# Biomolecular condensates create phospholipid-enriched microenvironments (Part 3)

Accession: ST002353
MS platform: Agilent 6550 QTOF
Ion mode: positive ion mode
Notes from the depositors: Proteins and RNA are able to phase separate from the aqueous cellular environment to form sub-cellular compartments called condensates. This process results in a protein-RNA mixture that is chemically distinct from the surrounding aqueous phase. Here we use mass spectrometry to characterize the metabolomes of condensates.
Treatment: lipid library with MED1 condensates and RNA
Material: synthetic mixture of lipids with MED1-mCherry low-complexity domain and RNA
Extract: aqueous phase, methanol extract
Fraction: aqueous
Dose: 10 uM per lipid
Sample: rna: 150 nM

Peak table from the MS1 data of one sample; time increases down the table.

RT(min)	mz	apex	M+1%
9.73	284.295	2.1e4	-
9.73	209.154	1.4e4	-
9.73	267.212	1.2e4	-
9.75	208.119	2.7e4	-
9.75	238.116	1.7e4	-
9.75	343.258	1.2e4	-
9.75	385.305	1.2e4	-
9.75	249.221	1.0e4	-
9.75	357.277	1.0e4	-
9.76	423.431	4.8e4	32
9.78	314.304	2.1e4	-
9.80	330.070	1.2e4	-
9.81	309.326	1.3e4	-
9.83	370.091	1.8e4	-
9.85	188.103	4.7e4	-
9.85	159.076	3.1e4	-
9.85	246.108	2.7e4	-
9.85	247.093	2.6e4	-
9.85	529.385	2.4e4	-
9.85	186.088	1.7e4	-
9.88	275.136	2.4e4	-
9.88	256.263	1.1e4	-
9.89	244.206	4.1e4	-
9.91	286.274	1.1e4	-
9.91	497.344	1.1e4	-
9.91	428.374	1.0e4	-
9.93	281.295	2.1e4	-
9.93	562.097	1.1e4	-
9.93	340.358	9.3e3	-
9.95	266.212	4.8e4	-
9.95	637.134	3.0e4	-
9.95	651.142	1.2e4	-
9.95	561.111	1.1e4	-
9.95	427.354	7.3e3	-
9.96	371.254	2.0e4	-
9.96	653.124	1.4e4	-
9.96	244.263	1.4e4	-
9.96	638.127	1.1e4	-
9.96	922.010	1.1e4	-
9.96	399.322	1.0e4	-
9.96	301.213	8.3e3	-
9.96	233.190	8.3e3	-
9.96	420.332	7.9e3	-
9.98	346.021	4.7e4	-
9.98	402.358	4.3e4	26
9.98	228.232	2.0e4	-
9.98	369.311	1.3e4	-
9.98	249.193	9.0e3	-
9.98	185.153	8.5e3	-
9.99	343.224	1.5e4	-
9.99	291.012	1.4e4	-
9.99	385.307	1.2e4	-
9.99	254.175	1.2e4	-
9.99	360.036	1.2e4	-
9.99	267.213	1.1e4	-
9.99	474.268	1.1e4	-
9.99	349.018	9.1e3	-
9.99	747.479	8.4e3	-
10.01	237.221	3.1e4	-
10.01	461.359	2.9e4	28
10.01	124.077	1.6e4	-
10.01	327.265	1.1e4	-
10.01	258.243	1.1e4	-
10.01	715.489	1.0e4	-
10.01	200.237	8.9e3	-
10.01	125.071	8.5e3	-
10.01	312.225	8.2e3	-
10.03	379.182	2.8e4	-
10.03	191.103	1.8e4	-
10.03	343.259	1.3e4	-
10.03	385.262	9.4e3	-
10.04	262.180	4.6e4	21
10.04	398.363	3.6e4	35
10.04	214.180	3.1e4	-
10.04	312.190	2.5e4	-
10.04	137.096	2.1e4	-
10.04	353.235	1.8e4	-
10.04	209.192	1.5e4	-
10.04	317.057	1.4e4	-
10.04	323.270	1.3e4	-
10.04	331.100	1.0e4	-
10.04	313.240	1.0e4	-
10.04	353.352	1.0e4	-
10.04	299.232	1.0e4	-
10.04	342.015	9.8e3	-
10.04	255.233	9.2e3	-
10.04	301.217	8.9e3	-
10.04	387.285	8.3e3	-
10.06	340.394	4.1e4	24
10.06	219.138	1.9e4	-
10.06	195.185	1.6e4	-
10.06	209.154	1.3e4	-
10.06	371.289	1.3e4	-
10.06	355.296	1.2e4	-
10.06	341.281	1.2e4	-
10.06	193.159	1.2e4	-
10.06	302.305	1.1e4	-
10.06	210.187	1.0e4	-
10.06	399.249	1.0e4	-
10.06	277.251	9.8e3	-
10.06	153.091	8.3e3	-
10.06	371.317	8.1e3	-
10.08	226.179	2.1e4	-
10.08	411.286	1.7e4	-
10.08	149.023	1.6e4	-
10.08	235.170	1.4e4	-
10.08	202.216	1.2e4	-
10.08	252.240	1.2e4	-
10.08	285.216	9.8e3	-
10.09	302.197	2.5e4	-
10.09	185.056	1.7e4	-
10.09	383.328	1.2e4	-
10.09	413.337	9.5e3	-
10.09	238.180	7.9e3	-
10.11	242.284	3.4e4	-
10.11	326.204	2.9e4	-
10.11	283.203	2.8e4	-
10.11	371.048	2.1e4	-
10.11	291.130	1.9e4	-
10.11	367.223	1.4e4	-
10.11	200.200	1.1e4	-
10.11	199.169	1.1e4	-
10.11	249.221	1.0e4	-
10.11	269.247	9.7e3	-
10.11	285.242	8.5e3	-
10.13	384.257	4.4e4	-
10.13	257.933	3.1e4	-
10.13	197.153	1.9e4	-
10.13	222.116	1.9e4	-
10.13	224.128	1.5e4	-
10.13	319.167	1.4e4	-
10.13	369.311	1.3e4	-
10.13	224.209	9.9e3	-
10.14	60.062	1.3e4	-
10.14	427.281	1.0e4	-
10.14	161.096	9.8e3	-
10.16	309.254	2.5e4	-
10.16	325.321	2.4e4	-
10.16	198.128	1.2e4	-
10.16	291.266	1.1e4	-
10.16	234.186	8.3e3	-
10.18	282.208	3.1e4	-
10.18	312.362	2.5e4	-
10.18	482.308	1.4e4	-
10.18	227.207	1.4e4	-
10.18	946.579	9.2e3	-
10.19	181.170	2.3e4	-
10.19	139.087	1.4e4	-
10.21	211.180	2.1e4	-
10.21	185.092	2.1e4	-
10.23	213.193	1.9e4	-
10.23	344.316	1.4e4	-
10.24	309.216	2.0e4	-
10.24	212.119	1.9e4	-
10.24	825.088	1.7e4	-
10.24	187.072	1.3e4	-
10.26	249.074	2.5e4	-
10.28	167.154	2.4e4	-
10.32	316.076	4.3e4	-
10.32	173.092	3.9e4	-
10.32	921.220	3.4e4	-
10.32	317.068	2.5e4	-
10.34	899.248	4.7e4	48
10.41	342.264	4.0e4	-
10.42	275.176	4.4e4	-
10.44	185.164	3.7e4	-
10.44	257.172	2.5e4	-
10.44	153.138	2.1e4	-
10.44	323.134	1.8e4	-
10.46	369.384	2.3e4	-
10.46	174.076	1.9e4	-
10.47	222.148	3.1e4	-
10.47	222.115	2.7e4	-
10.47	143.081	2.6e4	-
10.47	371.075	2.4e4	-
10.47	366.170	2.1e4	-
10.47	249.108	1.9e4	-
10.49	139.122	4.6e4	-
10.51	171.149	4.6e4	-
10.51	149.010	3.5e4	-
10.51	371.363	2.9e4	-
10.52	184.046	3.3e4	-
10.54	125.107	2.8e4	-
10.57	226.192	4.1e4	-
10.57	239.212	3.3e4	-
10.57	239.176	3.1e4	-
10.59	391.085	4.5e4	-
10.59	124.087	3.8e4	-
10.61	143.118	4.0e4	-
10.61	661.083	2.5e4	-
10.62	258.116	3.5e4	-
10.66	937.207	3.4e4	-
10.66	383.254	2.6e4	-
10.66	368.255	2.3e4	-
10.79	371.076	3.4e4	-
10.95	624.139	3.4e4	-
11.00	548.348	1.6e4	-
11.05	182.154	1.9e4	-
11.07	276.217	1.8e4	-
11.07	240.207	1.5e4	-
